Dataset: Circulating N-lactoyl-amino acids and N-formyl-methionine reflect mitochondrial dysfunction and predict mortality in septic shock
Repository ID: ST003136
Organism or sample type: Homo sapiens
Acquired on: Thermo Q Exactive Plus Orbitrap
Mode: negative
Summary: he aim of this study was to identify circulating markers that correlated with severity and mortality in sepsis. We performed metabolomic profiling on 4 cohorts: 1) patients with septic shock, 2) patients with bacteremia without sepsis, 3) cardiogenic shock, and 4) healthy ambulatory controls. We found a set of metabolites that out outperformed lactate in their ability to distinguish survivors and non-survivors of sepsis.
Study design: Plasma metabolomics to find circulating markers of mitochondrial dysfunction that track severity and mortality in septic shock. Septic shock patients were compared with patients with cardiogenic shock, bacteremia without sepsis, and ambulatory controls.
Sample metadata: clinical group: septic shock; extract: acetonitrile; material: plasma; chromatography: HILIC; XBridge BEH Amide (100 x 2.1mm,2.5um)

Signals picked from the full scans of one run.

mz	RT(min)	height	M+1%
175.025	3.78	2.3e5	-
249.061	3.78	1.8e5	-
305.055	3.78	1.5e5	-
173.997	3.78	1.5e5	-
263.011	3.78	1.4e5	-
284.991	3.78	1.4e5	-
143.071	3.78	1.4e5	-
243.160	3.78	1.2e5	-
328.998	3.78	1.2e5	-
139.040	3.78	1.1e5	-
122.025	3.78	8.9e4	-
171.066	3.78	8.5e4	-
128.047	3.78	7.8e4	-
297.243	3.78	6.7e4	-
307.052	3.78	5.5e4	-
139.051	3.78	5.2e4	-
523.255	3.78	4.8e4	-
232.028	3.78	4.8e4	-
124.040	3.78	4.8e4	-
140.035	3.78	4.8e4	-
209.068	3.78	4.4e4	-
136.040	3.78	3.7e4	-
100.004	3.80	6.0e5	-
345.156	3.80	5.3e5	13
464.302	3.80	4.9e5	29
230.023	3.80	2.6e5	-
230.997	3.80	2.4e5	-
93.035	3.80	2.3e5	-
150.056	3.80	1.7e5	-
253.145	3.80	1.4e5	-
274.003	3.80	1.2e5	-
157.087	3.80	1.1e5	-
325.165	3.80	1.1e5	-
125.900	3.80	9.6e4	-
327.163	3.80	8.0e4	-
290.993	3.80	7.0e4	-
289.189	3.80	6.9e4	-
220.887	3.80	6.2e4	-
328.002	3.80	5.4e4	-
127.051	3.80	5.2e4	-
278.938	3.80	5.1e4	-
145.087	3.80	4.8e4	-
168.041	3.80	4.8e4	-
267.035	3.80	3.8e4	-
102.038	3.80	3.6e4	-
185.118	3.80	3.3e4	-
216.981	3.82	5.7e5	-
233.084	3.82	5.2e5	-
207.014	3.82	3.5e5	-
312.909	3.82	2.3e5	28
236.103	3.82	1.8e5	-
232.976	3.82	1.6e5	-
202.072	3.82	1.3e5	-
232.087	3.82	1.2e5	-
217.108	3.82	9.7e4	-
406.976	3.82	8.5e4	-
171.103	3.82	8.4e4	-
337.058	3.82	8.3e4	-
143.131	3.82	8.3e4	-
206.017	3.82	7.9e4	-
259.013	3.82	6.8e4	-
227.202	3.82	6.2e4	-
136.052	3.82	6.1e4	-
288.010	3.82	4.7e4	-
224.028	3.84	6.0e5	-
100.023	3.84	4.7e5	-
144.012	3.84	2.6e5	-
303.002	3.84	1.7e5	-
147.047	3.84	1.5e5	-
197.046	3.84	1.4e5	-
163.007	3.84	1.3e5	-
242.044	3.84	1.2e5	-
227.104	3.84	1.2e5	-
217.029	3.84	1.2e5	-
226.023	3.84	1.1e5	-
251.095	3.84	1.0e5	-
114.935	3.84	7.6e4	-
187.061	3.84	7.4e4	-
248.064	3.84	7.1e4	-
261.001	3.84	5.3e4	-
311.912	3.84	5.3e4	-
146.051	3.84	4.4e4	-
156.912	3.84	4.1e4	-
496.094	3.86	5.3e5	27
210.932	3.86	4.2e5	-
181.072	3.86	2.7e5	-
121.051	3.86	1.7e5	-
319.998	3.86	1.5e5	-
209.934	3.86	1.0e5	-
160.868	3.86	7.5e4	-
216.993	3.86	5.5e4	-
130.889	3.86	4.4e4	-
128.892	3.86	4.1e4	-
112.004	3.86	2.9e4	-
135.895	3.88	8.4e5	-
315.042	3.88	8.0e5	10
336.073	3.88	7.1e5	-
168.832	3.88	6.4e5	-
252.942	3.88	4.3e5	-
220.971	3.88	4.3e5	-
160.935	3.88	4.1e5	-
246.992	3.88	4.0e5	-
132.900	3.88	3.7e5	-
267.074	3.88	3.4e5	-
509.276	3.88	3.2e5	-
137.892	3.88	2.4e5	-
343.995	3.88	2.2e5	-
303.050	3.88	2.2e5	-
254.939	3.88	1.9e5	-
238.913	3.88	1.8e5	-
131.071	3.88	1.8e5	-
144.103	3.88	1.5e5	-
195.906	3.88	1.5e5	-
332.077	3.88	1.5e5	-
159.939	3.88	1.3e5	-
234.931	3.88	1.2e5	-
158.871	3.88	1.2e5	-
251.945	3.88	1.2e5	-
117.929	3.88	1.0e5	-
253.942	3.88	9.4e4	-
165.838	3.88	9.3e4	-
183.016	3.88	6.3e4	-
442.142	3.88	6.3e4	-
192.911	3.88	6.3e4	-
316.890	3.88	6.3e4	-
154.062	3.88	5.3e4	-
259.113	3.88	5.2e4	-
300.067	3.88	4.6e4	-
130.087	3.88	4.5e4	-
231.027	3.88	4.4e4	-
173.968	3.88	4.0e4	-
114.031	3.88	3.4e4	-
152.884	3.90	8.8e5	-
150.887	3.90	8.6e5	-
561.247	3.90	6.2e5	-
201.027	3.90	5.8e5	-
213.017	3.90	4.8e5	-
276.978	3.90	4.6e5	-
98.967	3.90	4.4e5	-
158.021	3.90	3.6e5	-
154.881	3.90	3.2e5	-
115.015	3.90	3.1e5	-
294.993	3.90	2.6e5	-
219.037	3.90	2.6e5	-
251.129	3.90	2.3e5	-
157.027	3.90	2.2e5	-
161.842	3.90	2.1e5	-
159.845	3.90	2.1e5	-
174.964	3.90	2.0e5	-
278.975	3.90	1.9e5	-
212.049	3.90	1.9e5	-
222.968	3.90	1.8e5	-
214.997	3.90	1.7e5	-
182.032	3.90	1.6e5	-
371.105	3.90	1.6e5	-
215.014	3.90	1.5e5	-
225.113	3.90	1.5e5	-
200.986	3.90	1.4e5	-
186.077	3.90	1.3e5	-
235.068	3.90	1.2e5	-
307.119	3.90	1.2e5	-
170.829	3.90	1.1e5	-
148.991	3.90	1.1e5	-
128.999	3.90	1.1e5	-
275.982	3.90	1.1e5	-
157.037	3.90	1.0e5	-
159.024	3.90	9.7e4	-
168.858	3.90	9.1e4	-
163.840	3.90	8.9e4	-
176.961	3.90	8.9e4	-
156.044	3.90	8.5e4	-
275.036	3.90	8.1e4	-
221.035	3.90	8.1e4	-
109.041	3.90	7.9e4	-
277.978	3.90	7.3e4	-
153.869	3.90	7.3e4	-
130.996	3.90	7.0e4	-
155.046	3.90	6.9e4	-
280.938	3.90	6.1e4	-
303.012	3.90	5.6e4	-
87.020	3.90	4.9e4	-
237.003	3.90	4.8e4	-
337.041	3.90	4.7e4	-
301.052	3.90	4.5e4	-
221.970	3.90	4.5e4	-
201.054	3.92	7.5e5	-
210.842	3.92	6.7e5	-
270.798	3.92	6.3e5	-
266.804	3.92	5.7e5	-
330.919	3.92	5.7e5	23
84.951	3.92	5.1e5	-
169.834	3.92	4.6e5	-
208.845	3.92	4.5e5	-
199.038	3.92	4.4e5	-
325.081	3.92	4.2e5	12
212.840	3.92	3.2e5	-
173.004	3.92	3.1e5	-
189.034	3.92	2.8e5	-
326.760	3.92	2.8e5	-
284.775	3.92	2.6e5	-
